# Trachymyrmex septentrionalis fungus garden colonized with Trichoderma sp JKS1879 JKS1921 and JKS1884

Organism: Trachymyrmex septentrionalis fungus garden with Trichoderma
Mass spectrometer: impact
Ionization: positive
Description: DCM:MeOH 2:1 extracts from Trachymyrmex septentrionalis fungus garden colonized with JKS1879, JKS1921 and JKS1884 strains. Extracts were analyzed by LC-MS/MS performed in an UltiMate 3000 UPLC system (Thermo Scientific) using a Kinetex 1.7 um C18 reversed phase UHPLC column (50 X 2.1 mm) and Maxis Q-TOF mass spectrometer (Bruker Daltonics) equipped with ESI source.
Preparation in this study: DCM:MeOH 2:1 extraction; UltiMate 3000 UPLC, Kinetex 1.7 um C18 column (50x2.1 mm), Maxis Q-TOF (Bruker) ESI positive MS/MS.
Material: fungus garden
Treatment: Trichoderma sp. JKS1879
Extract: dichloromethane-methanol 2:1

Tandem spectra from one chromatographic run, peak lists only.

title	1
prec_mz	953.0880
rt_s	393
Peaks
270.1453: 5
282.1802: 6
341.2052: 2
355.1971: 15
356.2003: 3
357.2142: 2
374.2393: 5
375.2422: 1
395.2650: 5
396.2654: 1
399.2592: 2
440.2483: 30
441.2532: 7
484.3097: 3
523.3215: 7
524.3243: 2
568.3100: 4
569.3129: 2
651.3800: 5
652.3889: 2
653.3605: 21
654.3670: 7
680.4332: 1
738.4150: 29
739.4175: 11
740.4193: 3
751.4780: 2
768.4981: 100
769.5031: 41
770.5040: 11
771.5069: 2
791.4599: 1
851.5020: 11
852.5056: 5
938.5287: 4
939.5323: 2

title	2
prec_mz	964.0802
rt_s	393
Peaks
199.1082: 2
246.1842: 2
258.1191: 1
270.1442: 10
282.1830: 2
341.2114: 2
355.1973: 23
356.2021: 5
357.2144: 2
374.2397: 5
395.2677: 3
440.2508: 36
441.2545: 8
442.2649: 4
546.3627: 2
568.3070: 4
569.3158: 2
628.3540: 1
651.3839: 2
653.3610: 24
654.3584: 8
667.4158: 2
673.3596: 2
738.4134: 32
739.4158: 11
740.4357: 2
768.5012: 16
769.4895: 6
770.5132: 2
790.4785: 100
791.4859: 36
792.4893: 11
793.4880: 3
851.5059: 13
852.5062: 7
938.5311: 7

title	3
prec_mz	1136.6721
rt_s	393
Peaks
199.1097: 4
228.1345: 2
242.1630: 2
262.1123: 3
270.1427: 12
299.1660: 4
323.1765: 2
332.1143: 2
341.2047: 3
355.1968: 46
356.1968: 6
357.2110: 3
384.2314: 3
434.2360: 2
440.2482: 100
441.2502: 19
442.2599: 3
483.3214: 2
546.3649: 3
568.3066: 15
569.3022: 2
653.2947: 4
653.3612: 53
654.3657: 20
738.4150: 79
739.4147: 24
740.4130: 6
851.4940: 21
852.5019: 11
920.5278: 3
921.5133: 2
938.5227: 7
939.5250: 4
1033.6084: 5
1034.6062: 3
1136.6641: 7

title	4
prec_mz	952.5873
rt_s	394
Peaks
184.0750: 7
229.1548: 7
270.1405: 14
282.1816: 12
355.1905: 43
356.2082: 7
357.2094: 7
374.2357: 9
395.2674: 15
440.2501: 37
441.2450: 10
454.2714: 11
481.2909: 36
483.3071: 12
484.3106: 12
491.3006: 7
495.3104: 27
496.3150: 10
523.3243: 10
524.3323: 8
525.3877: 7
546.3514: 8
568.3082: 9
651.3942: 9
653.3616: 29
654.3642: 16
738.4147: 46
739.4225: 15
740.4160: 9
750.4805: 7
768.4984: 100
769.4998: 53
770.5038: 14
837.4873: 6
851.5082: 15
852.5151: 18

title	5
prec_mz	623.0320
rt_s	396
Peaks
204.9759: 4
247.9330: 4
269.9381: 3
287.9462: 5
289.9425: 7
290.9277: 6
291.9397: 5
329.9582: 5
331.9554: 12
333.9467: 4
351.9582: 9
352.9445: 3
353.9554: 4
373.9641: 4
393.9701: 24
395.9675: 4
411.9808: 4
413.9768: 13
415.9721: 15
455.9872: 22
457.9832: 7
475.9934: 26
477.9889: 38
478.9884: 6
540.0054: 100
541.0096: 11
558.0167: 32
559.0203: 4
623.0317: 89

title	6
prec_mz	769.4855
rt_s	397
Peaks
169.1350: 36
171.1561: 5
184.0744: 34
197.1291: 45
198.1321: 6
228.1735: 9
229.1530: 8
240.0988: 7
243.1308: 5
258.1130: 9
282.1355: 5
282.1810: 100
283.1800: 15
286.9971: 5
319.2242: 7
339.2038: 11
341.1784: 7
341.2101: 6
345.2153: 5
355.2051: 5
358.2058: 9
367.2715: 6
371.1972: 6
374.2431: 5
375.1877: 6
393.2141: 5
395.2635: 31
396.2718: 14
453.2906: 6
456.2495: 5
524.3167: 20
525.3212: 6
541.3343: 9
573.3644: 6
652.3795: 8
769.4940: 23

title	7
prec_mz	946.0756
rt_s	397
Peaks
197.1294: 9
256.1294: 10
270.1424: 8
282.1835: 10
283.1809: 7
341.1789: 41
355.1999: 19
357.2278: 8
371.2402: 9
374.2309: 10
395.2632: 18
412.2483: 8
440.2522: 24
454.2660: 26
483.3068: 18
499.3162: 7
523.3258: 11
524.3184: 12
651.3882: 9
653.3632: 13
654.3517: 9
667.3766: 34
680.4420: 8
738.4189: 18
739.4237: 8
752.4263: 27
753.4238: 13
768.5010: 88
769.4933: 100
770.4885: 26
771.4833: 7
837.4856: 26
838.4826: 10
838.5280: 8
839.4644: 10
851.5015: 10

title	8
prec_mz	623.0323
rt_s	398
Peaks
287.9481: 5
289.9422: 8
290.9280: 4
291.9362: 5
329.9613: 5
331.9532: 15
333.9462: 5
351.9584: 9
353.9535: 5
373.9628: 4
393.9702: 21
395.9658: 4
413.9746: 15
415.9710: 14
455.9844: 18
457.9819: 7
475.9931: 23
477.9879: 39
478.9832: 6
540.0059: 100
541.0065: 11
558.0156: 30
559.0197: 3
623.0325: 88

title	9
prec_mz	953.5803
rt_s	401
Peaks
246.1838: 4
270.1437: 10
282.1794: 14
283.1823: 3
355.1985: 32
356.2008: 4
375.2205: 4
384.2223: 3
395.2683: 18
399.2524: 5
440.2499: 66
441.2513: 14
467.3064: 10
484.3107: 4
497.2878: 6
513.2925: 4
524.3068: 11
525.3104: 5
568.3094: 7
569.3005: 4
573.3667: 4
652.3651: 7
653.3630: 30
654.3648: 14
655.3651: 4
738.4170: 32
739.4158: 14
740.4252: 4
752.4601: 6
768.4995: 6
769.4823: 100
770.4865: 44
771.4825: 8
851.5078: 14
852.5050: 6
938.5391: 5

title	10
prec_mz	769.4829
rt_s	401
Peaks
147.0976: 8
169.1382: 14
171.1557: 6
184.0759: 34
196.0927: 5
197.1293: 41
198.1374: 6
207.1016: 6
209.1228: 6
228.1682: 9
240.0986: 10
255.1895: 5
282.1386: 5
282.1819: 100
283.1865: 13
290.1439: 6
337.1636: 5
339.1978: 5
340.1962: 5
351.2642: 6
358.1947: 5
367.2864: 6
395.2677: 25
396.2682: 6
439.2647: 6
467.3090: 7
468.3181: 6
506.2961: 7
524.3052: 5
533.2675: 7
573.3574: 5
588.3377: 5
734.4618: 7
751.4758: 8
767.4536: 9
769.4872: 34

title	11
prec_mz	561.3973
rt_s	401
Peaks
95.0947: 2
149.0631: 3
154.1228: 2
161.0324: 2
173.0985: 2
184.0730: 3
191.1070: 2
211.0917: 2
214.1232: 2
229.0948: 2
234.1209: 2
242.2872: 2
247.0578: 4
297.1274: 2
382.2733: 2
493.2698: 2
524.4036: 2
561.3954: 100

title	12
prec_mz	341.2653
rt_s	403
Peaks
102.1011: 3
107.0910: 4
132.0225: 4
135.0753: 4
145.1007: 4
163.1418: 5
173.0822: 3
174.1034: 3
240.1562: 3
244.0912: 4
256.3047: 3
269.1417: 3
282.3133: 5
283.2675: 3
283.3189: 3
287.1216: 3
321.3382: 3
322.3439: 6
323.3451: 5
341.2662: 100

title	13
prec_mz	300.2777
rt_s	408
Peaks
123.1253: 9
140.1461: 46
140.1784: 6
141.0998: 5
141.1429: 6
141.1627: 6
151.1150: 6
179.1777: 5
183.1133: 9
189.1587: 10
191.1026: 5
199.1016: 6
204.0657: 5
209.1479: 13
214.1230: 8
235.1586: 9
240.2274: 5
245.0693: 6
253.2628: 5
258.1090: 5
280.2659: 9
282.2732: 10
283.1884: 5
298.3061: 8
298.3458: 100

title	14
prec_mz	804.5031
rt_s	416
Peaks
105.0727: 11
107.0910: 7
109.1055: 9
119.0931: 10
135.1196: 18
149.1314: 10
161.1359: 17
163.1163: 8
163.1536: 10
175.1540: 8
177.1317: 8
180.1418: 46
184.0743: 100
220.1769: 9
231.2143: 9
238.1797: 11
243.2158: 13
261.2206: 22
269.1745: 7
277.2191: 14
278.1162: 21
317.2491: 25
318.1435: 7
334.1383: 12
335.2521: 8
351.2458: 8
352.1489: 24
374.1658: 8
392.1837: 20
400.2199: 10
474.2682: 7
489.3555: 15
529.3862: 8
595.4670: 50
596.4702: 23
611.4642: 25

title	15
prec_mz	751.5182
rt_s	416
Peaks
95.0925: 4
131.0907: 4
134.0923: 3
146.1099: 4
162.1074: 4
164.0941: 4
183.0848: 4
184.0715: 8
189.1293: 4
195.1346: 4
197.0797: 4
224.1146: 3
279.2251: 3
284.3321: 5
285.3336: 4
292.9314: 3
293.2148: 3
317.2397: 4
320.1511: 4
335.1502: 5
337.2893: 4
345.1912: 3
375.2516: 3
385.1339: 3
482.3170: 3
493.3385: 4
527.3723: 3
575.3397: 3
577.3208: 3
586.4437: 3
636.4592: 4
690.3693: 3
749.4198: 3
749.4947: 4
749.6108: 3
751.5185: 100

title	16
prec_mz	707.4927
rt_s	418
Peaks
96.0174: 2
118.0524: 2
119.0891: 2
136.0832: 2
140.0707: 3
161.0993: 2
170.0345: 2
184.0751: 23
199.0650: 2
215.1817: 2
233.8923: 2
235.1308: 5
241.1105: 2
251.0867: 7
251.1205: 3
262.1111: 2
275.1948: 2
284.3477: 2
313.2736: 2
333.2040: 2
335.2215: 3
363.2021: 3
365.1599: 2
365.2839: 3
366.2723: 2
377.2240: 2
377.3184: 2
379.1413: 2
408.3365: 2
490.3074: 2
515.3715: 2
545.3146: 2
666.6267: 2
693.3450: 2
705.4901: 2
707.4910: 100

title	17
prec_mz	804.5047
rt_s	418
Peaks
95.0904: 16
109.1073: 10
119.0898: 12
131.0881: 14
133.1038: 10
135.1198: 25
137.1011: 12
149.1325: 17
155.0968: 10
163.1518: 14
180.1444: 26
182.1546: 10
184.0752: 100
185.1350: 11
198.1497: 10
261.2256: 22
277.2157: 17
278.1216: 18
296.1279: 11
317.2469: 36
318.2471: 11
320.2573: 11
333.2380: 12
335.2622: 13
352.1507: 40
392.1821: 10
437.1992: 10
479.3171: 12
480.2779: 12
489.3575: 27
490.3663: 12
501.3580: 10
595.4707: 37
596.4750: 27
611.4756: 13
612.3781: 16

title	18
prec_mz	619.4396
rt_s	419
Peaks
168.0043: 1
204.9758: 1
247.9324: 1
269.9383: 1
287.9480: 2
289.9435: 2
290.9269: 2
291.9394: 2
292.9260: 1
329.9592: 1
331.9537: 4
333.9515: 1
336.9503: 1
349.9649: 2
351.9616: 3
352.9448: 1
353.9587: 2
354.9481: 1
373.9650: 2
391.9739: 1
393.9680: 9
395.9637: 1
413.9755: 5
415.9742: 7
416.9622: 1
455.9872: 8
457.9811: 3
475.9953: 9
477.9879: 15
494.0060: 1
520.0012: 1
540.0053: 43
541.0056: 3
558.0176: 11
559.0309: 1
619.4387: 100

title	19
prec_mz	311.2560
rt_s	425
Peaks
95.0931: 5
100.0537: 6
109.0664: 5
122.1100: 4
123.1280: 4
131.0748: 4
135.1217: 6
137.1412: 5
149.1363: 4
151.1168: 8
161.1321: 6
175.1518: 6
179.1473: 5
180.1487: 10
190.1203: 5
211.1221: 4
214.2026: 4
224.1105: 4
227.1859: 7
231.2082: 5
243.1279: 4
245.1869: 5
250.0620: 5
271.1716: 6
279.0959: 5
296.3305: 15
309.2996: 6
311.2552: 100

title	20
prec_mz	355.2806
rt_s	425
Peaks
100.1181: 3
150.0612: 1
153.0977: 1
203.1130: 1
282.3148: 2
284.3380: 2
296.3319: 36
297.3326: 6
336.3577: 2
338.3756: 100
339.3823: 23
355.2810: 33

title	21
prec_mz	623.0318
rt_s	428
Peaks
125.9958: 3
245.9375: 3
248.9780: 4
267.9386: 4
269.9386: 4
274.9333: 5
287.9477: 5
289.9440: 8
290.9259: 6
291.9385: 5
292.9223: 4
311.9485: 4
329.9567: 4
331.9531: 13
333.9481: 5
351.9572: 10
353.9574: 7
373.9618: 5
391.9761: 4
393.9699: 27
395.9676: 5
413.9771: 15
415.9730: 15
455.9857: 22
457.9823: 7
475.9915: 26
477.9883: 43
478.9800: 5
540.0059: 100
541.0077: 13
558.0169: 36
559.0237: 5
623.0317: 95

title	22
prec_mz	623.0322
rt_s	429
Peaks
125.9958: 4
269.9366: 4
287.9473: 7
289.9438: 7
290.9280: 6
291.9368: 6
311.9469: 4
329.9572: 6
331.9529: 15
333.9501: 4
349.9651: 4
351.9599: 10
353.9553: 5
373.9610: 4
393.9688: 23
395.9676: 5
413.9766: 16
415.9713: 17
455.9886: 22
457.9829: 8
475.9916: 24
477.9880: 46
478.9841: 4
540.0054: 100
541.0079: 12
558.0157: 40
623.0323: 94

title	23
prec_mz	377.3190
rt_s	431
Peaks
95.0912: 3
107.0902: 6
109.1054: 2
121.1038: 4
123.1200: 3
129.0736: 2
135.1193: 3
141.0743: 2
142.0811: 8
145.1044: 2
149.1349: 13
150.1358: 1
155.0872: 3
157.1038: 100
158.1081: 11
159.1190: 55
160.1220: 7
163.1492: 2
169.1043: 1
171.1187: 10
173.1355: 3
183.1198: 3
185.1350: 2
195.1175: 2
197.1332: 9
199.1497: 2
209.1299: 3
211.1505: 5
223.1456: 2
225.1637: 3
237.1631: 6
251.1796: 5
252.1880: 4
253.1956: 6
254.2002: 1
377.3192: 64

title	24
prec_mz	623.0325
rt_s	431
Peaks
204.9780: 4
247.9331: 3
287.9463: 6
289.9436: 7
290.9266: 4
311.9487: 4
329.9553: 4
331.9528: 10
333.9471: 3
349.9652: 4
351.9595: 10
352.9462: 4
353.9526: 4
393.9691: 25
395.9640: 5
413.9756: 16
415.9727: 15
455.9879: 21
457.9793: 5
475.9934: 24
477.9887: 37
478.9901: 4
540.0057: 100
541.0072: 12
558.0155: 33
559.0170: 4
623.0310: 89

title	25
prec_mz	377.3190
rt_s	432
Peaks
95.0912: 3
107.0917: 7
109.1072: 2
121.1057: 5
131.0893: 3
135.1218: 4
141.0706: 2
142.0810: 8
144.0913: 2
147.1201: 2
149.1352: 12
150.1393: 3
155.0874: 3
157.1043: 100
158.1071: 12
159.1191: 43
160.1234: 6
163.1491: 3
171.1202: 11
172.1252: 2
173.1372: 3
183.1193: 3
185.1327: 3
195.1177: 3
197.1340: 8
199.1483: 5
209.1336: 3
211.1480: 5
223.1490: 3
225.1633: 3
237.1625: 5
251.1791: 6
252.1905: 5
253.1983: 4
311.3003: 2
377.3202: 55

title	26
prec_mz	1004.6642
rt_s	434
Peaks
123.1127: 1
176.0524: 1
179.1086: 1
184.0726: 1
184.1585: 1
191.0821: 1
236.0329: 1
248.1031: 1
269.2006: 1
277.2066: 1
293.1987: 1
313.1927: 1
317.2056: 1
319.2139: 1
335.2414: 1
349.1993: 2
357.2024: 1
395.1686: 1
400.1713: 1
406.9404: 1
483.2712: 1
485.2664: 1
523.3535: 1
601.3390: 1
758.5228: 9
759.5209: 4
760.5402: 1
763.8680: 1
818.5541: 1
857.4764: 1
879.5220: 1
917.4874: 1
986.5876: 1
1001.5618: 1
1002.5903: 1
1004.6678: 100

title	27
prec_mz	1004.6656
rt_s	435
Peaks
95.0153: 3
125.1010: 4
135.0828: 3
151.0755: 3
191.1397: 3
207.1026: 3
220.2178: 4
261.2692: 3
278.0555: 4
284.3261: 3
329.1699: 3
334.0817: 3
341.3143: 4
347.1409: 3
381.2348: 5
457.1376: 4
466.2202: 4
479.2485: 3
482.2371: 3
482.2881: 4
485.3063: 4
515.2893: 3
545.3117: 3
594.3956: 3
758.4858: 4
758.5163: 6
759.5037: 6
780.5261: 3
795.4725: 3
841.4800: 3
944.6326: 4
967.5548: 4
986.6494: 4
1001.6947: 5
1002.6346: 3
1004.6662: 100

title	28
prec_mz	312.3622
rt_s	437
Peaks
97.0211: 4
109.1021: 4
110.1028: 4
120.0938: 4
135.0514: 4
137.0389: 4
141.1278: 4
148.0968: 4
149.1391: 6
157.1028: 6
161.0701: 4
163.0748: 3
169.0877: 4
185.1337: 4
187.1229: 5
209.1540: 4
229.0871: 10
251.1208: 6
310.3453: 8
312.3620: 100

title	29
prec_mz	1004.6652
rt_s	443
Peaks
115.0750: 5
146.0671: 7
167.0771: 5
181.0538: 5
184.0718: 9
189.0497: 5
195.1284: 7
211.1452: 6
222.1848: 5
229.0871: 6
244.0214: 5
250.9461: 5
259.0742: 5
261.2252: 8
275.2062: 7
296.1970: 5
315.1932: 5
346.0846: 5
351.2292: 5
353.2215: 5
372.1909: 5
374.2353: 5
375.3163: 6
437.1973: 5
461.3293: 5
505.2941: 6
509.2296: 7
582.5447: 6
583.5549: 5
594.3329: 5
653.4070: 5
728.5295: 5
756.6027: 6
858.5356: 5
913.5091: 6
1004.6638: 100

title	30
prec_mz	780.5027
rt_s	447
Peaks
95.0922: 11
109.1046: 16
111.0846: 12
119.0893: 11
121.1038: 12
133.1087: 12
137.1018: 10
139.1192: 10
145.1046: 9
147.1188: 11
149.0998: 9
153.1311: 12
163.1131: 9
184.0751: 43
198.1491: 10
224.1644: 9
229.1451: 9
239.2373: 35
241.1470: 13
255.1637: 12
259.2079: 10
282.2762: 17
313.2726: 100
314.2780: 18
316.1324: 8
467.3729: 36
468.3734: 9
477.3894: 17
479.3717: 73
480.3758: 27
493.3858: 31
494.3863: 9
495.3614: 9
571.4695: 48
572.4734: 18
639.4821: 9

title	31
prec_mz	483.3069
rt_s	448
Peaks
109.1056: 6
113.0987: 3
135.0991: 3
147.0872: 4
179.1047: 4
183.1179: 4
192.1068: 4
193.0955: 3
247.1349: 3
256.2802: 3
268.2985: 4
277.2039: 4
278.2271: 4
314.7838: 3
320.2939: 5
325.2189: 5
331.2160: 3
341.2076: 4
349.2390: 3
355.2246: 12
356.2366: 5
357.2374: 65
358.2413: 21
359.2526: 4
396.8069: 3
411.2213: 3
425.2912: 4
441.8156: 3
465.2811: 5
465.3348: 7
466.3318: 6
467.3080: 5
480.5463: 39
481.2920: 9
481.5531: 29
483.3066: 100

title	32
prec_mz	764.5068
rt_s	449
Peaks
95.0909: 6
99.0830: 6
121.1036: 26
135.1212: 6
139.1169: 8
147.1214: 8
153.1276: 24
159.1194: 13
180.1381: 6
181.1239: 14
184.0748: 93
185.0784: 13
187.1487: 7
231.2132: 7
239.2380: 37
240.2411: 7
241.1488: 10
241.1967: 15
255.1564: 12
275.1998: 6
282.2773: 6
313.2719: 41
314.2771: 15
315.2314: 11
467.3643: 12
477.3907: 26
478.4056: 6
479.3714: 100
480.3772: 27
493.3896: 36
494.3916: 9
571.4722: 34
572.4737: 21
587.4665: 6
589.4948: 6
602.3851: 7

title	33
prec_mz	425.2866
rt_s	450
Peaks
95.0915: 5
107.0914: 2
129.0767: 4
131.0888: 4
134.0652: 2
143.0872: 3
145.1043: 6
147.1196: 4
149.0983: 2
173.0981: 4
175.1549: 2
184.0800: 4
185.1334: 3
189.0926: 6
191.1050: 5
195.1188: 4
197.1335: 5
199.1533: 5
209.1328: 6
213.1290: 3
225.1642: 2
227.1438: 3
238.1364: 3
242.1302: 2
249.1570: 2
255.1714: 5
265.1590: 7
271.1707: 2
271.2011: 3
356.2247: 2
359.2289: 3
363.3034: 3
375.2744: 2
376.2681: 3
392.3438: 3
425.2859: 100

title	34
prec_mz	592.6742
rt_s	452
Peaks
95.0810: 1
109.1056: 1
135.1169: 1
150.1242: 1
163.1200: 1
179.1473: 1
184.0711: 1
192.1088: 1
205.0725: 1
229.1391: 1
263.2585: 1
268.2945: 1
275.1727: 1
277.2076: 1
284.3271: 3
293.9917: 1
295.2216: 1
296.3309: 1
325.2168: 1
331.1973: 1
332.2073: 1
340.3944: 1
397.1796: 1
411.3455: 1
412.3635: 1
487.2564: 2
516.2408: 1
530.2868: 1
531.2383: 2
532.2512: 3
533.2603: 1
576.6074: 1
590.4637: 1
590.5986: 1
590.6614: 3
592.6749: 100

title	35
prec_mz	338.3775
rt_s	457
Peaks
109.1027: 4
139.1271: 3
151.1556: 2
167.0668: 2
202.1033: 3
221.1150: 2
250.0595: 2
268.2975: 2
279.0756: 2
295.2447: 2
336.3621: 5
338.3759: 100

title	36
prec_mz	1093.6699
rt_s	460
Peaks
109.1087: 8
163.1518: 6
184.0771: 6
221.1189: 8
273.1132: 7
319.1425: 7
333.2029: 10
429.2289: 8
431.2376: 6
573.3416: 11
587.3462: 7
589.3365: 8
601.3475: 6
627.3478: 9
633.3588: 7
666.6467: 10
667.6425: 17
668.6282: 6
699.4245: 8
713.4337: 8
769.4557: 6
781.4430: 8
787.4800: 9
845.4841: 7
900.5634: 10
931.5806: 10
933.5569: 18
934.5689: 17
935.5439: 7
947.5762: 7
948.5782: 8
1005.5737: 15
1006.5899: 6
1060.6702: 9
1091.6824: 7
1093.6704: 100

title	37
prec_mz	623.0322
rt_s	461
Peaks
269.9364: 4
287.9471: 4
289.9433: 6
291.9362: 5
311.9477: 4
331.1873: 5
331.9530: 11
351.9595: 9
353.9539: 5
373.9641: 4
393.9701: 22
395.9641: 5
413.9768: 16
415.9705: 15
455.9860: 19
457.9796: 7
475.9925: 23
477.9890: 40
478.9844: 4
540.0058: 95
541.0091: 13
558.0163: 33
559.0180: 4
623.0315: 100

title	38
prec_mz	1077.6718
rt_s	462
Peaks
319.1543: 4
333.2034: 5
353.1553: 4
443.2357: 4
573.3360: 4
587.3611: 6
589.3344: 7
601.3289: 5
615.3509: 5
645.3589: 6
699.4521: 5
715.4407: 6
739.4437: 4
741.4624: 5
753.4564: 4
755.4568: 6
771.4664: 8
785.4871: 5
829.4804: 5
899.5729: 5
915.5807: 5
916.5999: 4
917.5560: 17
918.5624: 11
919.5597: 5
931.5762: 8
932.5829: 5
933.5670: 7
934.5595: 4
989.5830: 9
990.5925: 8
1043.6782: 7
1044.6672: 4
1074.6527: 6
1075.6532: 18
1077.6738: 100

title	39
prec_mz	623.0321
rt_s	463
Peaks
184.0756: 6
289.9435: 5
290.9253: 4
331.1869: 5
331.9528: 8
333.9511: 4
351.9593: 7
353.9533: 6
373.9618: 4
393.9689: 21
395.9661: 3
413.9769: 11
415.9724: 11
455.9875: 16
457.9820: 6
475.9930: 21
477.9888: 36
478.9852: 5
540.0056: 92
541.0103: 8
558.0173: 30
559.0139: 4
623.0323: 100

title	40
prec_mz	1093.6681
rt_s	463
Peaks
333.2036: 9
417.2265: 8
473.2486: 7
555.3336: 8
571.3190: 7
601.3359: 7
613.3397: 7
615.3404: 7
627.3539: 7
628.3549: 8
631.3384: 7
666.6389: 9
667.6453: 13
699.4496: 7
739.4385: 10
741.4600: 8
753.4580: 14
757.4247: 7
769.4650: 7
771.4369: 7
771.4736: 9
773.4441: 13
787.4667: 7
788.4590: 7
915.5386: 6
931.5743: 8
933.5638: 23
934.5570: 18
947.5677: 9
948.5766: 7
949.5729: 8
1003.5598: 8
1005.5796: 8
1059.6648: 8
1091.6591: 16
1093.6637: 100
